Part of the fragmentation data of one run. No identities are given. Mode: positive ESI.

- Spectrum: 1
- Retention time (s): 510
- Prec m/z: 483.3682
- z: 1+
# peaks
55.0550;1%
57.0706;3%
67.0549;2%
69.0705;3%
71.0497;2%
71.0861;2%
81.0704;5%
83.0861;2%
85.1018;1%
89.0602;14%
93.0703;3%
95.0858;6%
97.1016;2%
99.0444;12%
105.0703;1%
107.0856;4%
109.1012;5%
111.1172;2%
119.0856;2%
121.1014;4%
123.1171;2%
133.0859;4%
133.1014;2%
135.1171;3%
147.1167;2%
149.1325;2%
161.1328;2%
483.3666;100%

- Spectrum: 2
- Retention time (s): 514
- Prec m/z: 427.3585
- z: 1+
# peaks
55.0550;27%
57.0707;15%
67.0548;3%
69.0706;44%
71.0862;10%
81.0705;26%
83.0861;100%
93.0705;6%
95.0860;19%
97.1016;15%
107.0860;10%
109.1016;14%
111.1173;4%
119.0858;4%
121.1015;9%
123.1172;7%
133.1010;5%
135.1169;7%
137.1330;5%
147.1164;6%
149.1327;5%
159.1174;4%
161.1322;5%
165.0912;9%
175.1119;6%
271.2057;4%
409.3447;6%
427.3538;11%

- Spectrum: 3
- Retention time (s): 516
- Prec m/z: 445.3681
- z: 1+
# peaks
55.0549;17%
57.0706;40%
69.0705;50%
71.0862;25%
81.0704;16%
83.0861;36%
85.1016;16%
93.0701;12%
95.0860;25%
97.1017;28%
107.0858;11%
109.1015;15%
111.1171;10%
121.1012;11%
149.0962;18%
151.0753;16%
165.0911;100%
175.1113;12%
177.0912;23%
185.1330;11%
189.1272;24%
191.1066;26%
203.1063;22%
203.1431;26%
205.1227;21%
216.1138;13%
217.1226;41%
231.1378;36%

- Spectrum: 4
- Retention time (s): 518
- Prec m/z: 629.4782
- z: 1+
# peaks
55.0548;26%
67.0549;71%
69.0704;45%
71.0861;17%
79.0548;42%
81.0339;25%
81.0704;100%
83.0859;28%
89.0599;34%
91.0547;35%
93.0703;73%
95.0495;33%
95.0860;76%
97.1013;22%
105.0702;37%
107.0859;61%
109.1012;55%
119.0857;37%
121.1014;49%
133.1012;54%
135.1167;22%
145.1009;25%
147.1173;31%
151.1117;61%
159.1167;22%
161.1321;28%
277.2161;27%
401.2673;20%

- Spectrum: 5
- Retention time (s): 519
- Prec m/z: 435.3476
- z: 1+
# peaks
57.0705;4%
71.0861;3%
81.0705;3%
89.0603;4%
91.0547;3%
93.0703;19%
95.0495;2%
95.0861;3%
105.0705;5%
107.0859;38%
109.1018;4%
119.0859;4%
121.0650;12%
123.0443;4%
133.1013;50%
134.1050;2%
135.1169;16%
137.0601;3%
137.0963;2%
151.1116;3%
161.0961;49%
162.0998;3%
179.1067;100%
180.1101;6%
197.1173;3%

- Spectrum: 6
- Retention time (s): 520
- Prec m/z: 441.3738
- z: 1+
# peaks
55.0549;21%
67.0549;14%
69.0706;28%
81.0705;38%
83.0861;24%
93.0704;26%
95.0860;100%
97.1017;40%
107.0859;47%
109.1015;99%
111.1172;22%
119.0856;20%
121.1013;48%
123.1171;36%
133.1010;21%
135.1169;42%
137.1325;33%
147.1167;31%
149.1327;35%
161.1328;19%
163.1483;15%
167.1066;14%
175.1486;15%
177.1635;12%
189.1638;12%
191.1797;12%
205.1945;23%
245.2264;14%

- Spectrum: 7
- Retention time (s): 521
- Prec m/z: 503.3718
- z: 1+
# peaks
55.0548;32%
57.0705;37%
67.0547;24%
69.0703;100%
71.0859;20%
81.0701;81%
83.0858;71%
93.0702;21%
95.0857;86%
97.1014;51%
107.0855;24%
109.1011;59%
111.1166;24%
121.1008;20%
123.1167;36%
137.0594;33%
137.1324;17%
138.0675;20%
139.0749;55%
151.0750;25%
161.1318;16%
163.0747;20%
165.0906;82%
167.0699;16%
177.0908;16%
189.1271;20%
203.1060;53%
205.1224;16%

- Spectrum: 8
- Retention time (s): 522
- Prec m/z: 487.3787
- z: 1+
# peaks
55.0549;4%
57.0706;6%
69.0705;11%
71.0863;3%
81.0704;5%
83.0861;7%
95.0859;5%
97.1016;5%
109.1016;3%
111.1171;2%
137.0961;2%
138.0914;2%
149.0961;8%
163.1120;5%
164.0702;3%
164.0834;13%
165.0911;100%
166.0945;5%
175.1117;3%
177.0913;7%
180.1020;2%
189.0909;3%
189.1275;3%
191.1067;6%
203.1068;13%
205.1223;17%
231.1375;2%
444.3820;4%

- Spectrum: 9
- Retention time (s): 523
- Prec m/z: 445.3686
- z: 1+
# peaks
55.0549;28%
57.0705;66%
63.8987;12%
63.9025;30%
69.0704;95%
71.0861;51%
81.0703;49%
83.0859;74%
85.1017;23%
93.0701;28%
95.0858;56%
97.1014;47%
107.0857;33%
109.1014;37%
111.0806;14%
111.1168;27%
121.1012;17%
123.1171;18%
135.1165;24%
137.0595;29%
139.0752;100%
149.1323;14%
151.0752;17%
163.1480;14%
165.0549;20%
165.0909;54%
175.1117;12%
203.1071;19%

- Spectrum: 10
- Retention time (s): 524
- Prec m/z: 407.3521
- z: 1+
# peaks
55.0550;9%
57.0707;25%
64.0262;9%
69.0706;29%
71.0862;17%
81.0704;23%
83.0862;23%
85.1016;10%
95.0860;30%
97.1017;19%
99.0445;100%
107.0858;6%
109.0651;5%
109.1015;15%
111.1171;9%
121.1015;5%
123.1172;9%
125.0600;99%
133.1013;8%
137.0599;9%
141.0547;18%
147.1173;7%
161.0954;6%
165.0908;6%
175.1119;12%
193.1220;9%
371.3306;6%
389.3419;9%

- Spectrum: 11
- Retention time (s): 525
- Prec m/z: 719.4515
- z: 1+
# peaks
81.0704;3%
186.0652;8%
347.2929;48%
348.2958;4%
510.3693;100%
511.3728;13%

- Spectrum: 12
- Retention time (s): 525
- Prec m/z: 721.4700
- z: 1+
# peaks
81.0707;4%
93.0708;2%
95.0864;5%
101.0717;5%
109.1020;3%
186.0656;9%
205.0485;4%
347.2931;45%
348.2965;15%
510.3700;100%
511.3737;48%
512.3774;12%

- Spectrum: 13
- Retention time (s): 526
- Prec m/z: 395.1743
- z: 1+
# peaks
57.0710;5%
69.0710;4%
71.0865;2%
81.0707;3%
83.0865;2%
89.0606;4%
95.0866;3%
96.0819;2%
98.0974;100%
99.1009;2%
109.1021;3%
182.1551;16%
311.1192;53%
312.1216;5%
395.1755;2%

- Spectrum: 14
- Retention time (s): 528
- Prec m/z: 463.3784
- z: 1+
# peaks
55.0549;23%
57.0706;77%
67.0547;9%
69.0705;69%
71.0498;58%
71.0861;53%
81.0704;51%
83.0861;48%
85.1017;35%
89.0603;14%
95.0859;48%
97.1016;42%
99.0444;7%
107.0858;19%
109.1016;31%
111.1172;20%
121.1015;8%
123.1172;21%
125.0599;100%
127.0393;68%
135.1169;9%
137.0596;65%
139.0755;19%
151.0749;8%
167.0700;32%
175.1113;7%
177.0917;28%
179.0701;16%

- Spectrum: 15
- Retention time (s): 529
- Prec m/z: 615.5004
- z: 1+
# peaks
55.0549;29%
57.0706;25%
67.0550;66%
69.0706;54%
71.0863;22%
79.0549;32%
81.0705;100%
83.0861;41%
89.0602;26%
93.0704;60%
95.0860;94%
97.1016;35%
105.0703;31%
107.0859;54%
109.1015;52%
119.0859;46%
121.1015;58%
123.1172;25%
131.0859;25%
133.1014;38%
135.1171;34%
145.1014;34%
147.1170;31%
149.1328;30%
159.1170;24%
161.1326;33%
163.1484;25%
175.1482;35%

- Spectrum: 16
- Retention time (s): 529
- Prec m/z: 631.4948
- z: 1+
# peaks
55.0549;17%
67.0549;58%
69.0705;29%
71.0862;66%
79.0548;36%
81.0705;83%
83.0861;26%
91.0547;25%
93.0704;60%
95.0860;66%
97.1018;14%
99.0809;58%
105.0702;28%
107.0860;46%
109.1015;29%
119.0859;22%
121.1015;45%
123.1170;11%
133.1015;24%
135.1170;48%
147.1169;18%
149.1327;15%
151.1118;21%
161.1325;29%
163.1120;13%
179.1433;100%
277.2161;23%
337.2739;11%

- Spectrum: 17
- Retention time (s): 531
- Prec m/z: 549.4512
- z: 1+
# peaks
57.0706;40%
67.0549;53%
69.0704;56%
71.0863;30%
79.0548;50%
81.0704;100%
83.0861;45%
85.1017;26%
91.0547;41%
93.0704;62%
95.0858;78%
97.1017;57%
105.0705;42%
107.0858;83%
109.1015;50%
119.0861;34%
121.1015;44%
125.0963;46%
131.0856;32%
133.1013;42%
135.1169;25%
145.1015;32%
147.1169;40%
149.0963;29%
159.1171;25%
275.2012;56%
293.2108;35%
311.2932;36%

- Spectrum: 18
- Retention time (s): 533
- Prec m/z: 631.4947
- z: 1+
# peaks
55.0549;23%
67.0548;82%
69.0705;56%
71.0861;26%
79.0547;44%
81.0340;27%
81.0704;100%
83.0861;29%
91.0546;28%
93.0702;70%
95.0495;39%
95.0859;72%
97.1014;21%
99.0807;24%
105.0702;29%
107.0857;54%
109.1015;50%
119.0855;27%
121.1014;33%
123.1169;20%
125.0963;18%
133.1011;43%
135.1168;32%
147.1166;29%
151.1116;84%
161.1326;29%
179.1429;42%
277.2163;41%

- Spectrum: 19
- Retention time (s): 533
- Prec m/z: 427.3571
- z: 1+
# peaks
55.0549;25%
57.0706;96%
67.0549;22%
69.0705;100%
71.0861;75%
81.0704;65%
83.0860;58%
85.1017;49%
93.0704;37%
95.0859;72%
97.1015;49%
107.0859;37%
109.1016;60%
111.1172;24%
121.0650;41%
121.1015;39%
123.1172;26%
133.1014;24%
135.1168;37%
145.1013;23%
147.1168;28%
149.0965;22%
149.1321;22%
159.1170;22%
165.0909;87%
173.0962;30%
175.1119;30%
203.1066;57%

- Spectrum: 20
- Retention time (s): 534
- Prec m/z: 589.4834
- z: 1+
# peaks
57.0706;100%
67.0548;53%
69.0704;31%
71.0861;76%
79.0548;25%
81.0704;78%
83.0861;45%
85.1016;54%
91.0546;32%
93.0704;55%
95.0859;93%
105.0702;53%
107.0858;40%
109.1014;50%
119.0856;60%
121.1013;38%
131.0854;25%
133.1012;74%
135.1167;37%
145.1010;28%
147.1169;70%
149.1323;26%
159.1168;35%
161.1325;51%
171.1169;22%
185.1324;30%
259.2055;86%
313.2735;52%

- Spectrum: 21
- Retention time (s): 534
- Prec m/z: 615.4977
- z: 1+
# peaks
55.0550;37%
57.0705;25%
67.0549;83%
69.0705;71%
71.0862;23%
79.0548;45%
81.0705;100%
83.0861;49%
89.0602;59%
91.0548;30%
93.0704;61%
95.0860;99%
97.1017;36%
105.0703;43%
107.0860;51%
109.1015;41%
119.0859;50%
121.1015;52%
133.1013;51%
135.1169;45%
145.1008;25%
147.1169;52%
149.1326;27%
159.1167;27%
161.1326;30%
173.1328;21%
185.1330;20%
259.2062;35%

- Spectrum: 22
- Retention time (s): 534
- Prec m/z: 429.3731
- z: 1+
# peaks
55.0548;2%
57.0706;19%
69.0705;6%
71.0861;15%
81.0704;7%
83.0860;5%
85.1017;7%
95.0859;9%
97.1016;4%
109.1015;4%
137.0960;4%
149.0960;11%
159.1169;3%
163.1116;14%
164.0835;3%
165.0910;100%
166.0944;7%
175.1122;7%
177.0911;14%
177.1273;2%
187.1115;3%
189.1274;2%
191.1067;14%
201.1271;3%
205.1224;13%
219.1376;5%
233.1537;2%
311.2947;3%

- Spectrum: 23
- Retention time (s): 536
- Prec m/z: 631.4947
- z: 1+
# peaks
55.0550;35%
64.0218;41%
67.0549;85%
69.0705;66%
71.0862;18%
79.0549;42%
81.0341;19%
81.0705;100%
83.0861;42%
91.0548;26%
93.0704;62%
95.0499;39%
95.0860;77%
97.1013;24%
105.0703;38%
107.0859;61%
109.1015;57%
119.0860;38%
121.1015;41%
123.1173;22%
125.0966;32%
133.1011;42%
135.1167;25%
147.1170;32%
149.1326;19%
151.1118;88%
161.1328;33%
277.2164;50%

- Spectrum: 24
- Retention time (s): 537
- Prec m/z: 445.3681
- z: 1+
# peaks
55.0550;19%
57.0706;55%
67.0549;11%
69.0705;78%
71.0861;40%
81.0704;47%
83.0861;56%
85.1018;21%
93.0704;20%
95.0859;54%
97.1016;39%
107.0859;31%
109.1014;28%
111.0806;12%
111.1173;27%
121.1015;17%
123.1169;14%
135.1170;16%
137.0601;13%
139.0754;100%
149.1320;20%
151.0757;16%
163.1483;13%
165.0548;27%
165.0909;40%
177.0915;10%
203.1066;13%
307.3000;9%

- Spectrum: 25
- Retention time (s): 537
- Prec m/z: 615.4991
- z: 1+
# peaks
55.0549;31%
57.0707;30%
67.0549;66%
69.0705;71%
71.0861;24%
79.0546;26%
81.0705;94%
83.0860;56%
89.0602;67%
91.0546;27%
93.0703;70%
95.0859;100%
97.1017;31%
105.0702;44%
107.0860;49%
109.1016;58%
119.0859;51%
121.1014;70%
123.1170;22%
133.0860;22%
133.1013;56%
135.1169;51%
145.1012;27%
147.1171;57%
149.1326;25%
161.1326;47%
165.0912;88%
259.2063;49%

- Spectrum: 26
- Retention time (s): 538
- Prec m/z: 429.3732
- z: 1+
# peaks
57.0706;29%
69.0705;16%
71.0862;24%
81.0704;11%
83.0860;9%
85.1017;13%
95.0859;16%
97.1015;9%
107.0859;7%
109.1015;11%
119.0855;5%
121.1015;5%
123.0807;5%
123.1172;5%
133.1014;5%
135.1168;5%
147.1168;5%
149.0963;14%
159.1169;7%
163.1116;17%
165.0910;100%
166.0941;7%
175.1117;12%
177.0910;13%
177.1273;5%
191.1066;15%
205.1224;12%
219.1377;6%

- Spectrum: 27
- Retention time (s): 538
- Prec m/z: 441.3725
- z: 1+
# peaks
55.0550;13%
63.9776;15%
63.9812;36%
69.0705;31%
81.0705;53%
83.0862;17%
93.0705;22%
95.0860;100%
97.1018;15%
107.0860;52%
109.1016;83%
111.1177;13%
119.0858;27%
121.1015;49%
123.1171;55%
133.1015;42%
135.1173;45%
137.1326;40%
147.1168;31%
149.1329;22%
151.1119;12%
161.1333;24%
163.1490;16%
175.1485;21%
189.1641;13%
245.2265;13%
257.2267;13%
441.3710;18%

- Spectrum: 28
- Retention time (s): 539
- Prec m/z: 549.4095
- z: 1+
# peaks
64.0221;24%
67.0548;19%
69.0704;17%
79.0548;19%
81.0704;41%
91.0546;18%
93.0703;75%
95.0860;42%
105.0702;64%
107.0858;67%
109.1015;34%
119.0857;100%
121.1013;71%
131.0856;50%
133.1013;46%
135.1170;18%
143.0856;28%
145.1011;74%
147.1169;28%
157.1011;44%
159.1169;31%
169.1013;18%
171.1169;21%
173.1325;33%
183.1169;19%
195.1165;16%
197.1324;22%
199.1480;15%

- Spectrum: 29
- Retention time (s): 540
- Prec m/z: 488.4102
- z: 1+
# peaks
57.0706;12%
60.0451;4%
63.9747;3%
69.0705;3%
71.0862;11%
81.0704;4%
83.0861;3%
85.1017;7%
95.0859;3%
97.1016;2%
109.1015;2%
149.0961;7%
151.0758;2%
165.0911;100%
166.0944;6%
177.0910;14%
179.1065;4%
191.1067;6%
205.1228;5%
282.3169;2%
470.4014;3%

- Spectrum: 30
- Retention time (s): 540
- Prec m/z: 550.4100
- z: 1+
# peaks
67.0546;20%
79.0545;18%
81.0702;38%
91.0545;19%
93.0700;72%
95.0857;31%
105.0699;55%
107.0856;69%
109.1012;34%
119.0854;100%
121.1010;72%
131.0853;63%
133.1009;45%
135.1164;16%
143.0852;32%
145.1008;79%
147.1164;25%
157.1008;39%
159.1164;34%
169.1006;25%
171.1163;25%
173.1320;35%
183.1162;20%
185.1323;19%
195.1166;17%
197.1319;26%
199.1477;18%
209.1318;21%

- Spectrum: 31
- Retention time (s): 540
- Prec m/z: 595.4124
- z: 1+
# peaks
63.8974;29%
79.0545;22%
81.0702;38%
91.0545;19%
93.0700;71%
95.0857;35%
105.0699;55%
107.0855;62%
109.1012;29%
119.0854;100%
121.1011;64%
131.0853;59%
133.1008;52%
143.0853;35%
145.1008;83%
147.1164;24%
157.1008;48%
159.1165;42%
169.1012;23%
171.1164;32%
173.1320;55%
183.1167;22%
185.1325;16%
195.1160;18%
197.1318;29%
199.1475;33%
209.1318;21%
211.1473;19%

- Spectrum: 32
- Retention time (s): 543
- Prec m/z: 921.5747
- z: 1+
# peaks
64.0218;5%
311.2952;5%
489.2338;5%
493.2223;6%
509.2178;10%
511.2293;4%
519.2398;16%
520.2075;4%
533.2185;8%
534.2267;4%
537.2505;31%
538.2552;7%
547.2339;5%
549.2508;26%
555.2648;11%
565.2456;100%
566.2487;16%
575.2289;8%
581.2404;4%
582.2476;9%
583.2554;30%
584.2606;8%
593.2404;51%
594.2427;10%
611.2515;4%
625.2665;38%
626.2702;7%
643.2771;15%

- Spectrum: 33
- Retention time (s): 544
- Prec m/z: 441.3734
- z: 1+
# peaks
55.0549;34%
57.0706;12%
69.0705;38%
81.0704;31%
83.0860;30%
93.0703;17%
95.0861;100%
97.1016;62%
107.0859;50%
109.1016;85%
111.1173;18%
119.0857;17%
121.1014;65%
123.1172;46%
133.1014;21%
135.1168;40%
137.1324;23%
147.1165;19%
149.1326;41%
161.1327;22%
163.1480;14%
167.1068;11%
175.1484;18%
181.1226;11%
193.1228;9%
205.1954;18%
231.2103;17%
245.2275;11%

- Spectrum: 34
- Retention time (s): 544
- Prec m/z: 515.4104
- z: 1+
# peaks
55.0550;4%
57.0706;6%
69.0705;10%
71.0861;3%
81.0704;7%
83.0862;8%
89.0603;8%
93.0703;2%
95.0860;6%
97.1018;6%
109.1018;4%
111.1171;3%
137.0958;3%
149.0958;6%
163.1117;4%
164.0832;9%
165.0911;100%
166.0945;5%
175.1119;3%
177.0909;5%
189.0913;2%
191.1064;6%
203.1071;11%
205.1226;17%
217.1226;3%
262.2531;8%

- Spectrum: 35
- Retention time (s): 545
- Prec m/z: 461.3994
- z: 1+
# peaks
55.0548;26%
57.0705;72%
69.0705;60%
71.0861;40%
81.0703;30%
83.0862;37%
85.1016;32%
95.0857;39%
97.1016;23%
107.0856;17%
109.1015;26%
121.1012;18%
123.0802;15%
131.0856;32%
133.1012;19%
137.0599;16%
137.0960;39%
149.0598;34%
149.0961;35%
151.0751;21%
163.0753;15%
165.0911;43%
177.0546;21%
177.0908;100%
191.1067;15%
195.0652;35%
311.2938;32%
387.3611;14%

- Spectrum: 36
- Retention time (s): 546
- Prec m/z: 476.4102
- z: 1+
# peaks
57.0706;32%
69.0705;20%
71.0861;31%
81.0704;25%
83.0861;10%
85.0655;21%
85.1017;15%
95.0861;24%
97.1016;9%
107.0858;8%
109.1014;30%
111.1168;7%
121.1014;10%
123.1172;7%
127.0395;8%
137.0596;8%
141.0543;6%
151.0752;24%
165.0909;21%
167.0702;100%
177.0913;7%
179.0707;8%
181.0859;6%
189.0908;7%
193.0862;26%
207.1011;6%
217.1220;6%
221.1172;6%

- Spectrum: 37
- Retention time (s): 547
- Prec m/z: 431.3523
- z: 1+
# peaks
57.0705;29%
69.0705;10%
71.0861;24%
81.0703;8%
83.0860;8%
85.1016;13%
95.0859;10%
97.1015;5%
109.1013;6%
137.0594;7%
151.0752;35%
161.0598;4%
165.0546;16%
165.0909;20%
167.0701;100%
168.0734;5%
175.0753;5%
177.0907;7%
179.0703;9%
179.1065;6%
181.0857;5%
189.0909;9%
191.1069;4%
193.0857;16%
203.1064;7%
207.1014;15%
217.1221;5%
221.1166;5%

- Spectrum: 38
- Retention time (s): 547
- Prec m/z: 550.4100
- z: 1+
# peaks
55.0550;12%
67.0548;19%
69.0706;24%
81.0704;47%
91.0545;17%
93.0704;53%
95.0859;28%
105.0703;57%
107.0858;43%
109.1014;30%
119.0858;66%
120.0890;8%
121.1014;100%
122.1040;10%
131.0856;20%
133.1012;45%
135.1168;15%
137.0962;8%
143.0856;15%
145.1012;47%
147.1166;15%
157.1015;29%
159.1169;20%
171.1167;17%
173.1330;20%
185.1324;8%
209.1320;15%
311.2949;21%

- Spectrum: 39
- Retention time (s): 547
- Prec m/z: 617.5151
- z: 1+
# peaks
55.0550;22%
57.0706;24%
67.0549;48%
69.0705;44%
71.0862;15%
79.0548;28%
81.0704;97%
83.0861;42%
93.0703;46%
95.0859;100%
97.1015;28%
105.0703;23%
107.0859;40%
109.1015;53%
119.0857;28%
121.1013;47%
123.1170;28%
131.0856;19%
133.1012;23%
135.1168;39%
145.1011;24%
147.1168;16%
149.1324;29%
159.1171;16%
163.1483;14%
165.0917;17%
261.2209;21%
339.2901;14%

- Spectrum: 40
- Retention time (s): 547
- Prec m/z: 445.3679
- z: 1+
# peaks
55.0550;18%
57.0706;55%
69.0705;68%
71.0861;35%
81.0704;32%
83.0861;47%
85.1019;16%
95.0859;31%
97.1015;32%
107.0859;14%
109.1014;18%
111.1171;13%
121.1012;10%
135.0803;18%
137.0597;12%
139.0754;28%
149.0959;15%
151.0754;49%
163.0753;12%
165.0911;100%
175.0753;11%
177.0917;26%
179.0706;14%
189.0906;16%
191.1065;19%
203.1068;48%
205.1222;14%
217.1222;11%

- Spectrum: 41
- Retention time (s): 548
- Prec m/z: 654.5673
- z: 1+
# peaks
55.0549;8%
57.0706;39%
67.0548;23%
69.0705;9%
71.0863;29%
79.0549;15%
81.0704;56%
83.0862;17%
85.1017;23%
89.0601;19%
93.0703;31%
95.0859;48%
97.1014;15%
105.0701;15%
107.0860;25%
109.1016;33%
119.0858;16%
121.1013;23%
123.1172;20%
131.0855;8%
135.1169;16%
145.1012;9%
149.1328;19%
165.0908;26%
243.2111;9%
261.2221;16%
311.2942;100%
313.2741;38%

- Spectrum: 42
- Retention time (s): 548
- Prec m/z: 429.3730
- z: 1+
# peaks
57.0706;18%
69.0705;6%
71.0861;15%
81.0703;5%
83.0861;3%
85.1017;8%
95.0859;5%
97.1013;3%
109.1013;4%
135.0805;2%
137.0961;3%
149.0961;12%
163.1116;15%
164.0835;4%
165.0910;100%
166.0942;9%
173.1317;2%
175.1117;6%
177.0909;13%
177.1266;3%
187.1114;3%
189.1273;2%
191.1066;14%
201.1274;3%
205.1223;13%
215.1430;2%
219.1378;5%
233.1534;3%

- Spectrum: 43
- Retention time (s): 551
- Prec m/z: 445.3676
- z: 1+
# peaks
55.0549;19%
57.0705;47%
69.0705;52%
71.0861;34%
81.0703;38%
83.0859;38%
85.1015;15%
95.0859;16%
97.1015;32%
109.1012;13%
111.1171;11%
135.0802;14%
139.0752;12%
149.0957;13%
151.0752;67%
163.0754;15%
164.0829;18%
165.0908;100%
175.0746;12%
175.1116;15%
177.0909;34%
179.0701;12%
189.0909;27%
191.1059;22%
203.1064;78%
205.1225;22%
217.1218;16%
221.1170;18%

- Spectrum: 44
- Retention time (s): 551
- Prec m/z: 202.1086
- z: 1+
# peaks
68.0497;2%
79.0295;4%
93.0450;4%
120.0557;14%
121.0633;4%
134.0712;3%
159.1166;3%
161.0820;100%
179.0927;5%
202.1092;15%

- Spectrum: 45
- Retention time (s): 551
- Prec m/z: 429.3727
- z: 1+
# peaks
57.0706;21%
69.0705;5%
71.0861;14%
81.0703;6%
83.0861;3%
85.1016;9%
95.0859;7%
109.1015;5%
135.0804;2%
137.0960;3%
139.0749;3%
149.0960;10%
159.1170;3%
163.1116;17%
164.0828;4%
165.0910;100%
166.0943;6%
173.1321;3%
175.1118;6%
177.0909;13%
177.1267;2%
187.1117;3%
189.1271;2%
191.1066;14%
201.1268;3%
205.1223;13%
219.1376;6%
233.1535;3%

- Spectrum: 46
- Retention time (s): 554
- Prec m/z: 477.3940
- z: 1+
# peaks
55.0548;22%
57.0706;100%
69.0705;91%
71.0861;52%
81.0703;38%
83.0862;67%
85.1016;29%
95.0860;54%
97.1014;42%
107.0857;25%
109.1014;29%
111.1170;34%
125.0597;27%
135.0805;24%
137.0598;71%
139.0753;37%
151.0751;35%
157.1014;24%
165.0910;31%
167.0701;36%
171.1163;24%
175.1119;26%
179.0701;32%
181.0860;28%
189.1273;28%
203.1066;22%
213.1273;27%
445.3674;28%

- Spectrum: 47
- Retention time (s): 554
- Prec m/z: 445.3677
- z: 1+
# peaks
55.0549;9%
57.0707;23%
69.0705;25%
71.0861;14%
81.0703;18%
83.0861;23%
85.1018;8%
93.0703;5%
95.0860;16%
97.1017;13%
107.0858;7%
109.1013;9%
111.1171;7%
123.1173;5%
137.0595;7%
139.0753;13%
149.0962;8%
151.0755;17%
164.0832;18%
165.0911;100%
166.0942;13%
175.1116;6%
177.0908;13%
179.0710;8%
191.1066;10%
203.1072;16%
205.1226;12%
445.3701;9%

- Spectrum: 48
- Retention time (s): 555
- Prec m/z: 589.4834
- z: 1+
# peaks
55.0551;24%
57.0706;84%
67.0549;82%
69.0705;66%
71.0862;98%
79.0547;46%
81.0340;28%
81.0704;100%
83.0861;38%
85.1017;38%
91.0546;31%
93.0703;80%
95.0495;48%
95.0859;94%
99.0808;28%
105.0703;39%
107.0858;59%
109.1015;54%
119.0857;30%
121.1014;41%
123.1172;22%
133.1016;42%
135.1170;44%
147.1168;35%
151.1119;76%
161.1324;30%
179.1431;62%
277.2167;37%

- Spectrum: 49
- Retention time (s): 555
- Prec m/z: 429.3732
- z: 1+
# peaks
57.0706;20%
69.0705;5%
71.0861;15%
81.0704;5%
83.0861;3%
85.1017;8%
95.0859;7%
97.1018;2%
109.1013;4%
137.0962;3%
139.0750;2%
149.0961;11%
159.1165;2%
163.1116;16%
164.0832;6%
165.0910;100%
166.0945;7%
173.1329;2%
175.1115;5%
177.0910;15%
177.1261;2%
187.1119;3%
189.1272;3%
191.1067;12%
201.1273;3%
205.1223;13%
219.1379;5%
233.1530;2%

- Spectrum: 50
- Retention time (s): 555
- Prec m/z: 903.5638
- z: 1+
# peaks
63.9529;7%
63.9567;7%
69.0704;5%
451.2133;6%
465.2286;14%
466.2370;9%
477.2673;6%
491.2094;4%
492.2135;5%
493.2617;12%
494.2645;8%
503.2444;67%
504.2479;16%
521.2553;38%
522.2568;6%
523.2331;6%
537.2502;83%
538.2572;100%
539.2613;18%
547.2341;22%
548.2360;5%
565.2448;71%
566.2489;15%
579.2610;6%
581.2758;10%
606.2465;5%
607.2547;9%
625.2622;8%

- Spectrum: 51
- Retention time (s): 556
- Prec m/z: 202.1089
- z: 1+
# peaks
68.0501;3%
79.0297;6%
93.0451;5%
95.0608;2%
119.0610;3%
120.0559;14%
121.0639;5%
134.0713;3%
159.1167;2%
161.0822;100%
162.0870;4%
179.0930;6%
202.1091;12%

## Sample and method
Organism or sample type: Euphorbiaceae
Acquired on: Q-Exactive Plus
Preparation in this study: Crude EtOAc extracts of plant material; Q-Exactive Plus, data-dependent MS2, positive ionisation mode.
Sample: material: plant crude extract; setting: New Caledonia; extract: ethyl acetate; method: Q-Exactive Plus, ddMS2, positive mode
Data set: New Caledonian Euphorbiaceae part1
